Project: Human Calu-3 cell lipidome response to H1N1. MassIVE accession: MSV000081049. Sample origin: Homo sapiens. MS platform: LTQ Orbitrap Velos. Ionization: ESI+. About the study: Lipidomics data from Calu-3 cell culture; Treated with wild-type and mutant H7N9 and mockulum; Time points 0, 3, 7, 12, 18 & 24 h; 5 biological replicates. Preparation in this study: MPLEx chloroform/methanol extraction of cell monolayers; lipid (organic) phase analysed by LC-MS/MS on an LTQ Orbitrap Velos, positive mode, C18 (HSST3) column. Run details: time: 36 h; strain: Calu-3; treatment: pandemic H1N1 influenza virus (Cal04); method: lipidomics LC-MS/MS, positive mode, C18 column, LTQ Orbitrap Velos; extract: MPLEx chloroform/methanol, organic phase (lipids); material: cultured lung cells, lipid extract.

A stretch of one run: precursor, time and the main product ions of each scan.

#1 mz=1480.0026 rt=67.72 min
[95.0845,594]; [256.9553,1111]; [265.2496,1006]; [274.9657,9999]; [601.5107,713]; [602.5132,536]; [603.5263,7514]; [604.5287,536]; [605.5394,656]; [877.4840,427]

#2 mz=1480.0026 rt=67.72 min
[601.5618,624]; [602.6019,490]; [603.5811,3759]; [604.5875,557]; [859.5308,400]; [875.5068,1543]; [876.6044,1826]; [877.5422,9999]; [878.5482,1708]; [879.5341,879]

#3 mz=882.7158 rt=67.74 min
[184.0611,9207]; [598.2053,3536]; [626.5443,3657]; [797.7673,2602]; [823.7150,9735]; [824.7808,3478]; [839.5728,5240]; [863.9451,9999]; [865.0499,5275]; [865.7753,4662]

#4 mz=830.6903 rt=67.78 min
[184.0971,9999]; [547.3612,428]; [560.8641,307]; [578.5921,334]; [579.4462,796]; [770.3708,281]; [771.7374,334]; [801.4866,422]; [812.8629,502]; [814.4728,256]

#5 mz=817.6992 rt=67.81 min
[184.0066,9999]; [185.0703,1105]; [535.5717,2549]; [561.6016,4472]; [589.7474,659]; [671.7524,1202]; [676.6808,1499]; [693.6466,2768]; [799.7437,2268]; [800.7416,918]

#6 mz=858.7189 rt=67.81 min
[184.0127,3935]; [185.0240,589]; [575.5731,399]; [602.5563,256]; [717.7068,9999]

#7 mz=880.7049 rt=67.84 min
[184.0049,9999]; [605.4964,350]; [606.6556,369]; [614.6027,392]; [697.7667,488]; [739.8145,1548]; [757.8005,464]; [820.5557,1703]; [821.6635,7782]; [837.6375,3999]

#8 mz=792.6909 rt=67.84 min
[95.0844,867]; [146.9799,834]; [184.0709,9999]; [185.0744,1004]; [492.4061,1368]; [493.4119,1728]; [494.4224,1449]; [495.4254,1637]; [602.5157,716]; [603.5186,1283]

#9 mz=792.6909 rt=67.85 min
[491.4534,1669]; [492.4635,4272]; [493.4935,5180]; [494.4462,3274]; [495.4630,3464]; [520.4870,1383]; [521.4748,1691]; [602.5830,3139]; [603.5801,6616]; [775.7432,9999]

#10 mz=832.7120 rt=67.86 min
[183.9651,9999]; [185.0488,1852]; [186.0625,885]; [575.7271,494]; [576.5026,617]; [690.6658,913]; [691.7882,6703]; [773.5282,653]; [814.6509,856]; [815.7269,649]

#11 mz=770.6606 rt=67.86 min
[184.0710,9999]; [185.0741,1142]; [712.5203,290]

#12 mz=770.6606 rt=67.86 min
[459.4286,3389]; [489.5332,7331]; [598.6558,4978]; [615.7477,3857]; [630.5553,3439]; [711.7489,7468]; [712.5731,5415]; [713.4885,3474]; [743.6121,6976]; [753.7297,9999]

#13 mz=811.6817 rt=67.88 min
[120.9647,288]; [146.9801,1071]; [164.0054,351]; [184.0708,9999]; [185.0752,597]; [207.9956,1277]; [264.2661,358]; [265.2640,255]; [604.5338,258]; [606.5378,310]

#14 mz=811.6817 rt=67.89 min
[467.4759,2089]; [557.7247,2046]; [631.7505,9999]; [648.8087,3500]; [649.6035,4327]; [752.5820,4752]; [753.7634,2044]; [788.5856,2791]; [793.6505,7798]; [795.1227,3182]

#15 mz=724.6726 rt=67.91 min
[95.0844,3737]; [119.0840,2375]; [121.0996,2304]; [129.0532,2134]; [133.0995,2402]; [203.1762,2301]; [266.2802,3454]; [361.2694,9999]; [364.2564,5107]; [706.6988,6459]

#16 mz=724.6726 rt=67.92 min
[313.2723,6225]; [361.2396,2459]; [364.2316,9999]; [451.4005,7460]; [666.4594,1154]; [681.5454,2071]; [682.5697,782]; [689.7274,8876]; [706.7513,9970]; [707.6785,5820]

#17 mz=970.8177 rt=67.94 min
[527.3522,1469]; [574.5654,2025]; [575.5626,1406]; [787.8889,1579]; [910.5742,2996]; [911.7614,3807]; [935.9435,1851]; [938.6346,2130]; [952.2174,5246]; [953.0985,9999]

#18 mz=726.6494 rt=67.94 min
[95.0845,4213]; [109.0999,3510]; [123.1154,1955]; [439.3730,2707]; [453.3879,9999]; [467.4031,4799]; [481.4191,7133]; [509.4501,3154]; [523.4653,2900]; [537.4803,2666]

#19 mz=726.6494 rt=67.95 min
[439.3891,2632]; [453.4141,9999]; [467.4471,5214]; [481.4774,8007]; [495.4648,2284]; [509.4881,4216]; [523.5109,4445]; [537.5184,4548]; [551.5471,2885]; [565.5449,3008]

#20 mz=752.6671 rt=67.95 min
[95.0845,9999]; [97.1001,3264]; [109.0999,7226]; [121.0997,3403]; [123.1154,3728]; [135.1151,2929]; [453.3877,4606]; [479.4033,1948]; [481.4195,1998]; [507.4341,2290]

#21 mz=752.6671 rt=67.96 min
[392.2885,4047]; [453.4379,9999]; [467.4392,4084]; [479.4583,3474]; [481.4614,4465]; [507.4821,5454]; [535.4643,4409]; [563.5162,4899]; [591.5686,4777]; [735.6586,3554]

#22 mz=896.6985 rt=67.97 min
[184.1212,5912]; [488.3388,3660]; [613.3604,5157]; [614.5244,4545]; [639.5955,5651]; [640.5746,4796]; [836.5944,5175]; [837.7437,9999]; [877.9978,4063]; [878.8361,4521]

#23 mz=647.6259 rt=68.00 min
[95.0845,2817]; [97.1002,9999]; [109.1000,2145]; [111.1157,5600]; [123.1155,1128]; [125.1310,1528]; [137.1310,649]; [239.2339,779]; [297.2750,651]; [647.6245,2002]

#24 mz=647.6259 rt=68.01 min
[205.1891,393]; [219.1668,359]; [233.2675,405]; [247.1794,567]; [261.2607,341]; [297.2449,643]; [373.3777,5522]; [391.3812,9999]; [391.9970,431]; [629.6351,442]

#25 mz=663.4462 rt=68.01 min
[95.0845,1705]; [97.1002,840]; [109.1000,1222]; [123.1154,769]; [239.2337,751]; [439.1971,591]; [495.2599,8511]; [551.3209,9999]; [607.3829,4322]; [663.4445,524]

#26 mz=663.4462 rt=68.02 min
[551.3616,1737]; [607.3953,9999]; [608.0516,307]

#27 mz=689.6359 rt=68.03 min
[93.0688,1065]; [95.0845,9999]; [97.1001,5092]; [109.1000,6244]; [111.1156,2224]; [121.0997,1911]; [123.1154,2978]; [135.1152,1715]; [137.1308,1220]; [689.6334,1321]

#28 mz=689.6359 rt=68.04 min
[239.1953,1007]; [265.1923,2220]; [321.3197,1352]; [349.3103,2964]; [359.4278,1474]; [377.3437,9999]; [405.4046,1323]; [433.3869,3746]; [615.6348,1954]; [671.6164,3319]

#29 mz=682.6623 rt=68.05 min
[365.3057,902]; [383.3218,2435]; [425.3239,844]; [537.7062,918]; [577.6442,1099]; [606.3383,837]; [624.5765,1248]; [647.6718,1185]; [664.5895,8125]; [665.5447,9999]

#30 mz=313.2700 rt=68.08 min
[95.0846,1137]; [97.1002,357]; [103.0744,159]; [109.1000,837]; [111.1157,122]; [123.1156,430]; [137.1310,212]; [239.2339,426]; [257.2444,1284]; [313.2702,9999]

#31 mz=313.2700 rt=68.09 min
[81.0820,1349]; [95.0996,1938]; [109.0563,1894]; [111.0758,699]; [123.1554,1493]; [125.1156,728]; [137.0824,1182]; [221.1330,1352]; [239.2089,8749]; [257.2335,9999]

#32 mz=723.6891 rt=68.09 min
[361.2281,3244]; [364.2837,9999]; [386.2995,1170]; [441.0710,1211]; [598.4369,1317]; [599.7733,1074]; [601.8742,909]; [681.6058,8036]; [706.7202,5400]; [707.6123,2197]

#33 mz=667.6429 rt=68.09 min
[95.0844,4885]; [97.1001,9999]; [111.1155,6923]; [239.2338,5395]; [240.2373,4953]; [311.2904,4858]; [312.2939,5029]; [313.2695,7397]; [314.2729,8598]; [667.6474,5585]

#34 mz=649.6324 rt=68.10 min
[95.0845,2768]; [96.0879,718]; [97.1001,9999]; [98.1034,3056]; [109.1000,1623]; [110.1032,917]; [111.1156,4072]; [112.1189,1778]; [123.1155,768]; [125.1311,777]

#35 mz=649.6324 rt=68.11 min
[234.1725,501]; [262.2923,597]; [298.3140,929]; [373.4196,2195]; [374.3551,6415]; [375.3772,4084]; [391.3731,4296]; [392.3750,9999]; [393.3816,9442]; [631.6304,1229]

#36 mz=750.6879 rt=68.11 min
[95.0843,208]; [184.0709,9999]; [185.0744,2522]; [186.0750,1109]; [361.2689,659]; [387.2850,1175]; [390.2712,230]

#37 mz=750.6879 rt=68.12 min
[184.0107,3288]; [339.2653,6074]; [364.2120,2783]; [387.2823,1125]; [390.2135,3527]; [392.3154,850]; [451.3925,7275]; [715.6769,9999]; [732.5848,1820]; [733.6608,7670]

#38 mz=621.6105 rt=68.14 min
[95.0845,6850]; [97.1001,4914]; [99.1158,2600]; [109.0999,5727]; [111.1157,2082]; [123.1154,3210]; [137.1310,1813]; [239.2339,3239]; [297.2747,3137]; [621.6089,9999]

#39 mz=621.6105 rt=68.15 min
[155.2025,7602]; [169.1796,4587]; [197.1936,4133]; [211.2466,5092]; [225.2439,6557]; [239.2337,5341]; [253.2721,6635]; [309.2892,6508]; [347.3010,9999]; [365.3957,8500]

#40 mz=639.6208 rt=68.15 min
[223.2526,4381]; [311.3669,9999]; [335.0118,4407]; [468.5195,5326]; [497.2988,4599]; [540.6813,3228]; [598.1936,3272]; [615.7217,3037]; [621.9102,4840]; [622.5519,3070]

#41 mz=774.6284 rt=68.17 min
[184.0174,6078]; [495.4291,1326]; [518.4918,1095]; [545.7070,790]; [546.4464,1639]; [731.5770,684]; [756.7041,4494]; [758.4720,1678]; [765.6953,1176]; [774.6265,9999]

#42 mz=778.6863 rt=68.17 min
[95.0845,971]; [184.0708,9999]; [185.0744,2214]; [186.0752,846]; [265.2494,815]; [479.4026,4514]; [493.4191,1227]; [507.4328,723]; [589.5103,822]; [603.5262,1038]

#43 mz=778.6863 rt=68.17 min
[479.4425,9999]; [493.5399,1102]; [507.4371,2340]; [535.3792,1334]; [589.6560,2502]; [603.6183,5214]; [617.7198,1280]; [654.6533,2954]; [760.7938,2761]; [761.8069,3144]

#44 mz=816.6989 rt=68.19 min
[184.0591,2593]; [253.1583,533]; [564.7990,566]; [585.7142,560]; [586.5988,1268]; [647.5024,551]; [757.5515,1144]; [798.9813,569]; [799.8827,1252]; [816.6942,9999]

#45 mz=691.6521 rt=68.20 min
[95.0844,6552]; [97.1000,9999]; [109.0998,4382]; [111.1156,5698]; [121.0996,2658]; [123.1152,2385]; [135.1151,3247]; [265.2491,4372]; [339.2846,4426]; [691.6465,4167]

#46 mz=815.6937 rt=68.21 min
[295.0994,3550]; [559.4317,4943]; [573.6490,5618]; [575.6171,3328]; [585.6185,9999]; [631.6481,5298]; [669.8401,6151]; [773.5807,5870]; [779.8152,5632]; [799.7485,9416]

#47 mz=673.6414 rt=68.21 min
[95.0845,2842]; [97.1002,9999]; [109.1000,2279]; [111.1157,5449]; [121.0998,927]; [123.1155,1128]; [125.1310,1227]; [135.1152,1006]; [265.2497,767]; [673.6411,1155]

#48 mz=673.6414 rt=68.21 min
[149.1381,336]; [219.1277,357]; [233.2452,406]; [247.2301,490]; [265.2585,392]; [323.3892,763]; [373.4062,5292]; [391.4156,9999]; [417.4608,372]; [655.6689,1012]

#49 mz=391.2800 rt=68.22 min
[195.0616,4404]; [285.2726,1714]; [294.3066,1670]; [303.0626,1627]; [335.2825,3779]; [344.9604,2159]; [363.1777,1516]; [373.4140,9999]; [377.0467,2593]; [378.8922,2678]

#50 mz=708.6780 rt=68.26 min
[339.3538,1028]; [426.4173,859]; [650.6736,795]; [663.4832,2519]; [667.2258,633]; [672.7758,586]; [673.6857,3003]; [690.5927,7978]; [691.5555,9999]; [692.5769,866]

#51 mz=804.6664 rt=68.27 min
[184.0907,9999]; [185.1102,983]; [465.5232,973]; [505.5652,873]; [522.6581,1346]; [548.6448,1086]; [550.0076,1296]; [553.2638,1775]; [769.7185,1462]; [786.8483,1282]

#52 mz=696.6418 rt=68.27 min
[149.1659,513]; [152.8553,460]; [159.8807,487]; [182.0867,505]; [311.2904,9999]; [312.2940,642]; [343.1109,499]; [477.2509,538]; [560.6795,464]

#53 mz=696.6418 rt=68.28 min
[311.3284,9228]; [312.3452,824]; [425.4164,1918]; [535.5447,1427]; [636.5949,1001]; [638.5905,1102]; [660.7510,732]; [678.6878,8227]; [679.5262,9999]; [680.5171,1587]

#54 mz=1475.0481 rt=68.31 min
[601.6964,2563]; [852.5137,5068]; [873.4772,8041]; [874.6290,9477]; [875.4438,4907]; [876.4536,3925]; [899.5475,3237]; [900.5538,4506]; [1331.7865,2629]; [1457.4056,9999]

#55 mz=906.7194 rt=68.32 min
[183.9759,9999]; [311.2834,982]; [649.5360,2428]; [650.6119,1286]; [723.6426,1136]; [765.7502,1021]; [846.7189,2687]; [847.7148,9014]; [888.1445,1955]; [889.6423,1087]

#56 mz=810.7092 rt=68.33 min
[120.9642,379]; [146.9797,2192]; [184.0710,9999]; [207.9957,2180]; [264.2654,1158]; [603.5266,490]; [605.5335,294]; [625.5015,222]; [627.5202,998]; [751.5533,459]

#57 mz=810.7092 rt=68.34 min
[502.5146,4912]; [527.3113,1834]; [542.3477,1794]; [630.6893,9999]; [632.7924,2123]; [648.8288,5231]; [751.5681,9791]; [768.1967,2646]; [792.8076,3811]; [793.8685,3131]

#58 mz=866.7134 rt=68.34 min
[91.0532,1114]; [93.0688,962]; [95.0845,2861]; [109.0999,1727]; [121.0996,1308]; [131.0839,964]; [135.1151,991]; [146.9798,904]; [184.0709,9999]; [521.4488,1485]

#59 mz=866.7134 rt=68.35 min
[464.7308,1059]; [519.6554,1232]; [521.5774,1084]; [563.5691,1238]; [584.4423,1472]; [683.7715,2987]; [807.6954,9999]; [811.5297,1054]; [848.6354,2218]; [849.4764,1346]

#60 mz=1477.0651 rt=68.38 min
[601.5697,5434]; [602.5317,3518]; [858.4447,1114]; [873.5322,2355]; [874.5255,2138]; [875.5592,9999]; [876.5267,9877]; [877.6998,2223]; [878.5958,1014]; [899.6083,1222]

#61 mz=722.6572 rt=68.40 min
[133.0844,466]; [184.0710,9999]; [185.0746,2512]; [186.0754,1039]

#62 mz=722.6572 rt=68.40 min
[184.0687,5097]; [185.0048,1543]; [364.3503,1582]; [425.4008,9521]; [451.4798,1769]; [463.4132,800]; [561.5886,6728]; [704.6780,3098]; [705.5559,9999]; [706.4904,1022]

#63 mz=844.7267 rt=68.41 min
[184.0423,3166]; [462.1901,1757]; [520.7383,1940]; [561.6794,1673]; [587.6195,4525]; [588.5702,9999]; [593.3180,3271]; [720.6903,2260]; [770.9128,1865]; [826.9469,4428]

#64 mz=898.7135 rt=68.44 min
[184.0319,9535]; [492.3070,5983]; [595.5277,5513]; [615.7028,4066]; [616.6522,7281]; [644.6801,4084]; [669.5781,4814]; [839.8779,4113]; [880.0490,5586]; [881.0312,9999]

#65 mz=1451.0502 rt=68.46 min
[575.5735,4921]; [602.5812,6786]; [849.4810,6782]; [850.4764,9999]; [856.6295,4790]; [873.5983,8378]; [874.5334,6386]; [875.5571,8593]; [876.6917,9076]; [1432.9235,5165]

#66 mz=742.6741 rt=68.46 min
[184.0709,9999]; [467.4028,965]; [468.4068,3169]; [469.4099,3227]; [496.4371,3352]; [497.4402,4553]; [524.4665,1998]; [525.4717,2934]; [553.5027,1048]; [683.4885,2193]

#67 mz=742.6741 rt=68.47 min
[467.4768,2915]; [468.4581,8183]; [469.4686,6000]; [495.5149,3503]; [496.5112,9999]; [497.5049,9237]; [524.5466,6484]; [525.5231,6860]; [552.5916,2419]; [553.5570,3215]

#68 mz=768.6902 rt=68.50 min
[146.9800,909]; [184.0710,9999]; [468.4073,1328]; [469.4098,1305]; [495.4260,931]; [522.4534,1102]; [523.4558,1318]; [551.4874,1045]; [563.5312,1084]; [709.5051,3254]

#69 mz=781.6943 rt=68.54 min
[389.2776,3852]; [433.2257,3255]; [525.4847,4407]; [609.8452,6280]; [657.5903,6223]; [721.3510,5028]; [723.6344,4338]; [754.2302,2717]; [763.8160,9999]; [765.0624,3200]

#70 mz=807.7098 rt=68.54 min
[109.1001,409]; [146.9798,2313]; [184.0708,9999]; [186.0739,432]; [433.8350,385]; [501.6590,351]; [582.4802,396]; [603.5255,483]; [625.5092,1479]; [703.6721,368]

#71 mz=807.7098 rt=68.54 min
[541.4023,1759]; [555.4729,1782]; [625.6368,2754]; [628.7443,7197]; [681.0433,2156]; [684.7800,2409]; [749.5370,9999]; [750.5618,3005]; [772.4807,1659]; [791.9830,1965]

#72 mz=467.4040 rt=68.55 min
[95.0846,9794]; [97.1002,1683]; [109.1000,4497]; [123.1155,2246]; [137.1309,2309]; [155.1412,4079]; [183.1722,1134]; [211.2029,668]; [239.2341,1196]; [467.4034,9999]

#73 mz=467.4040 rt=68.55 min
[109.0369,2417]; [123.0964,2068]; [137.0676,2397]; [151.1087,748]; [155.0600,8790]; [165.1722,935]; [183.0966,5462]; [211.1395,4639]; [221.1861,1294]; [239.1805,9999]

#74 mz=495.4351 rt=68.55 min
[95.0845,9999]; [97.1001,1891]; [109.0999,6747]; [111.1156,914]; [123.1154,2763]; [183.1719,1025]; [327.0737,1374]; [383.1360,2612]; [439.1975,2401]; [495.4320,1858]

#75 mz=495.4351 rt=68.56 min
[109.1336,4326]; [123.0881,2216]; [137.0955,1341]; [165.2031,1039]; [183.0887,8173]; [211.1822,9067]; [221.2092,700]; [239.2285,7981]; [439.2110,9999]; [440.2282,1172]

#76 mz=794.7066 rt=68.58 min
[95.0844,1015]; [146.9799,1063]; [184.0709,9999]; [493.4205,762]; [494.4214,2529]; [495.4251,2169]; [522.4537,1302]; [523.4565,1297]; [577.5023,929]; [605.5323,1060]

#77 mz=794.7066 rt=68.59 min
[493.4567,3645]; [494.4323,9438]; [495.4039,9999]; [522.4664,6288]; [523.4713,7133]; [549.4996,3469]; [576.5975,3540]; [577.5060,4643]; [605.5208,7016]; [777.7159,6913]

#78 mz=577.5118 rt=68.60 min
[95.0845,8080]; [97.1001,3540]; [109.1000,5815]; [111.1156,1632]; [121.0998,3083]; [123.1154,2773]; [135.1152,3110]; [239.2339,1666]; [265.2493,2517]; [577.5114,9999]

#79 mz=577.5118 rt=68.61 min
[135.0749,903]; [149.0370,963]; [151.1032,737]; [239.1331,4230]; [247.1891,2564]; [265.1743,9999]; [266.2558,762]; [313.3484,1886]; [321.3491,1690]; [503.4748,1232]

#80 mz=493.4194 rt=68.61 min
[95.0845,6186]; [97.1001,2009]; [109.1000,2866]; [121.0998,2113]; [123.1155,1152]; [135.1152,2204]; [137.1309,1654]; [155.1411,3498]; [265.2495,1511]; [493.4191,9999]

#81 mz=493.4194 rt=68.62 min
[109.1368,741]; [135.0661,1236]; [137.0960,1236]; [155.0741,2278]; [183.1196,1874]; [229.1750,1002]; [237.1840,3041]; [247.2033,1856]; [265.2550,9999]; [419.4106,1428]

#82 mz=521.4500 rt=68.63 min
[95.0845,5429]; [97.1001,2097]; [109.1000,4311]; [111.1156,1293]; [121.0998,2118]; [123.1154,2134]; [135.1152,2276]; [137.1309,998]; [183.1720,1241]; [521.4492,9999]

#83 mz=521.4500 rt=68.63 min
[120.9929,1945]; [123.1085,1395]; [134.9915,2612]; [137.1294,1574]; [183.0892,3738]; [211.1154,5051]; [219.2508,2527]; [237.2316,8828]; [265.1794,9999]; [285.3255,3056]

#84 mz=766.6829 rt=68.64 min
[95.0845,2878]; [109.0999,1933]; [155.1410,1305]; [265.2493,1396]; [467.4032,9999]; [493.4190,9013]; [495.4342,3069]; [521.4487,3503]; [549.4798,3083]; [577.5111,7011]

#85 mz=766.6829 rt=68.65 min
[465.5050,753]; [467.4831,9999]; [493.4987,6489]; [495.5191,3689]; [521.5308,2876]; [523.5419,621]; [549.5342,3325]; [577.5757,8544]; [605.5917,1063]; [749.6953,1708]

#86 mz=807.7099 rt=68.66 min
[439.3708,9999]; [487.5265,4558]; [551.7889,4988]; [593.7942,5810]; [624.5620,5766]; [668.7173,6330]; [748.7448,9300]; [764.7515,5623]; [775.7477,5550]; [798.2511,9731]

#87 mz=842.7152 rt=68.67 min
[184.0627,9999]; [537.6902,3676]; [586.3585,8763]; [600.5520,3301]; [603.5183,3360]; [670.5211,5614]; [782.5824,5796]; [800.7961,4593]; [824.0803,4791]; [825.0320,3716]

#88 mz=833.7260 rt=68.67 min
[124.9982,379]; [184.0709,9999]; [185.0745,3003]; [186.0752,2541]; [187.0787,820]

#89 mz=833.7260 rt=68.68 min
[183.9899,9999]; [474.4671,5424]; [635.5756,2345]; [747.5953,6010]; [774.5568,3154]; [775.6249,6367]; [776.8463,2524]; [791.6910,6093]; [816.7974,4004]; [817.7009,4089]

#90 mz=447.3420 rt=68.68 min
[231.2703,1524]; [289.1341,4169]; [307.1983,2629]; [321.2571,3876]; [337.3852,3267]; [389.2418,3228]; [429.3231,9999]; [430.2481,1170]; [431.2019,6771]; [437.1216,2766]

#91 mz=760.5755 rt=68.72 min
[184.0548,9999]; [387.4360,2556]; [395.1288,1482]; [456.6941,1854]; [503.7332,1914]; [522.3578,1372]; [531.4817,2558]; [551.4114,1587]; [742.7205,1799]; [743.4934,2703]

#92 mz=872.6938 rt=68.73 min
[184.1020,9999]; [562.2487,1963]; [578.6837,1658]; [608.5322,1705]; [615.7164,1837]; [618.6404,1874]; [826.8138,1743]; [846.0782,2154]; [854.0638,1705]; [855.1194,3959]

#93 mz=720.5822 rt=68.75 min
[184.0160,9999]; [184.8946,204]; [579.4565,320]; [701.8809,345]; [702.7258,478]

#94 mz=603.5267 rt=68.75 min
[95.0845,5126]; [97.1001,2863]; [109.1000,3715]; [121.0998,3564]; [123.1154,1669]; [135.1152,3447]; [149.1306,1819]; [247.2390,1741]; [265.2495,3767]; [603.5268,9999]

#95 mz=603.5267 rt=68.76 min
[149.0963,787]; [165.1199,612]; [247.2030,2334]; [265.2210,9999]; [266.3017,833]; [321.3571,2873]; [323.3892,757]; [339.3182,1365]; [529.6356,1955]; [547.6602,980]

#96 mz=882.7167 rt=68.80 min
[184.0384,9999]; [184.9715,1717]; [295.2206,1482]; [601.6300,1500]; [626.2970,2303]; [629.5006,1276]; [823.6154,2472]; [836.8790,1690]; [839.8776,2426]; [863.9513,1881]

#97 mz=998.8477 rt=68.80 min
[97.1004,671]; [109.0998,794]; [121.0989,737]; [184.0706,7197]; [265.2499,1406]; [313.2700,9999]; [339.2847,1267]; [390.0260,1019]; [537.5181,1919]; [614.4390,620]

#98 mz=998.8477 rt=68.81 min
[313.2559,2817]; [427.3226,1688]; [537.5676,9999]; [555.4935,3894]; [563.5543,1231]; [581.5597,814]; [739.6936,1216]; [938.8956,1044]; [963.7693,1813]; [981.0452,1766]

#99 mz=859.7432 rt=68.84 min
[124.9983,287]; [184.0710,9999]; [185.0746,2405]; [186.0753,1942]; [187.0787,350]

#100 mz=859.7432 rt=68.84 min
[183.9814,5124]; [184.9548,1614]; [185.9709,1091]; [561.5620,1391]; [604.4975,1053]; [675.6837,1147]; [718.7290,1230]; [719.7792,9999]; [842.5948,3314]; [843.6775,3813]

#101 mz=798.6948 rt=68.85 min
[184.0709,9999]; [185.0746,1187]; [266.9861,271]; [311.0580,364]; [494.4164,285]; [495.4313,256]; [517.4061,242]; [518.4207,285]; [599.4844,269]; [740.5534,300]

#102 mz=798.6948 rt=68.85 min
[184.0235,3603]; [517.5109,4731]; [518.5107,3264]; [543.4432,4077]; [547.3205,6030]; [571.5157,3213]; [598.7031,3952]; [599.5901,4841]; [740.6062,9999]; [782.7853,3755]

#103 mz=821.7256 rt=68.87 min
[95.0845,6728]; [96.0879,2268]; [97.1002,1780]; [109.0999,4091]; [110.1034,2118]; [121.0996,3269]; [122.1031,1365]; [123.1154,2536]; [135.1152,2489]; [184.0709,9999]

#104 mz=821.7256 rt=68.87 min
[521.5117,4055]; [522.4784,4611]; [523.4811,3557]; [524.4471,2394]; [549.5048,3935]; [550.4652,3374]; [576.5232,2419]; [603.5525,3169]; [604.6272,3269]; [804.7639,9999]

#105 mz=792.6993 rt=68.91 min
[493.4740,4560]; [495.5653,9999]; [519.5001,3208]; [521.4961,3786]; [547.4656,2949]; [549.5393,4421]; [575.5577,3955]; [577.6345,2907]; [603.6407,2888]; [775.7947,2435]

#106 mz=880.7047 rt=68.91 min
[183.9771,3266]; [594.5209,403]; [606.6967,282]; [697.7129,471]; [739.7617,929]; [820.6127,2070]; [821.6576,9999]; [822.7150,290]; [837.6962,997]; [862.6602,405]

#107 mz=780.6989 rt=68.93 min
[481.3860,9999]; [493.4698,3984]; [507.4474,3424]; [509.4343,8864]; [521.5572,6357]; [535.4948,4974]; [549.5966,6200]; [563.6611,3804]; [591.7324,2806]; [763.8110,4918]

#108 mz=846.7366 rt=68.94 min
[547.5338,2479]; [548.6349,1806]; [549.5515,3479]; [573.7617,1769]; [574.6144,2408]; [575.6056,2676]; [591.5286,1881]; [594.2965,1922]; [601.6046,2416]; [829.7931,9999]

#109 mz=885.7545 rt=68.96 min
[95.0845,217]; [124.9985,275]; [184.0710,9999]; [185.0745,1565]; [186.0753,467]

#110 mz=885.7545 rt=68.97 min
[549.7070,2699]; [601.7739,4821]; [602.5956,5510]; [603.6948,9999]; [630.1397,4103]; [631.6326,2672]; [827.0166,2151]; [842.9326,2042]; [867.0649,5332]; [868.0785,6627]

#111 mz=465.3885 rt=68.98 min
[95.0845,5209]; [97.1001,2932]; [109.0999,8422]; [111.1156,1675]; [121.0997,4638]; [127.1102,9521]; [135.1151,4414]; [149.1306,2446]; [265.2494,2429]; [465.3877,9999]

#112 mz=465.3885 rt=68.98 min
[127.0080,2279]; [135.0285,862]; [137.1732,497]; [151.1043,853]; [237.2367,784]; [247.2969,1572]; [265.1982,9999]; [321.3170,1449]; [391.3982,1081]; [447.4471,761]

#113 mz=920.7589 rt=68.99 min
[573.4846,1334]; [599.5570,4223]; [601.5184,927]; [603.6244,790]; [621.5912,802]; [623.5139,1227]; [649.5948,1366]; [737.6260,2773]; [861.7151,9999]; [903.7311,8153]

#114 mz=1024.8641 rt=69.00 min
[95.0843,969]; [184.0710,9999]; [265.2474,939]; [313.2705,1352]; [339.2847,4462]; [388.0265,3584]; [389.0281,1925]; [390.0270,2132]; [504.3329,1135]; [563.5334,806]

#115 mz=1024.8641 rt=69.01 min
[339.3090,2531]; [388.0030,2697]; [427.3962,2406]; [563.6169,9999]; [581.6609,4401]; [765.5261,1654]; [964.7208,2885]; [965.8103,3474]; [1006.1884,4980]; [1007.0072,3637]

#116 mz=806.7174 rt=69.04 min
[95.0845,871]; [109.0999,766]; [184.0709,9999]; [185.0744,2163]; [186.0750,841]; [507.4331,2024]; [521.4487,1294]; [535.4654,1495]; [561.4796,1033]; [589.5103,870]

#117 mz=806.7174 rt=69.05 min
[507.4554,9999]; [509.4886,2671]; [521.6083,8173]; [535.5183,8002]; [547.7093,2795]; [561.5594,6347]; [575.6577,2973]; [589.5978,4926]; [789.1979,2273]; [789.8231,4736]

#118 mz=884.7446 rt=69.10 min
[183.9767,7676]; [565.7358,3736]; [612.7673,3543]; [613.7896,4639]; [627.6991,5852]; [629.9023,9999]; [841.7717,4796]; [865.9288,9431]; [866.7809,6281]; [867.9967,6012]
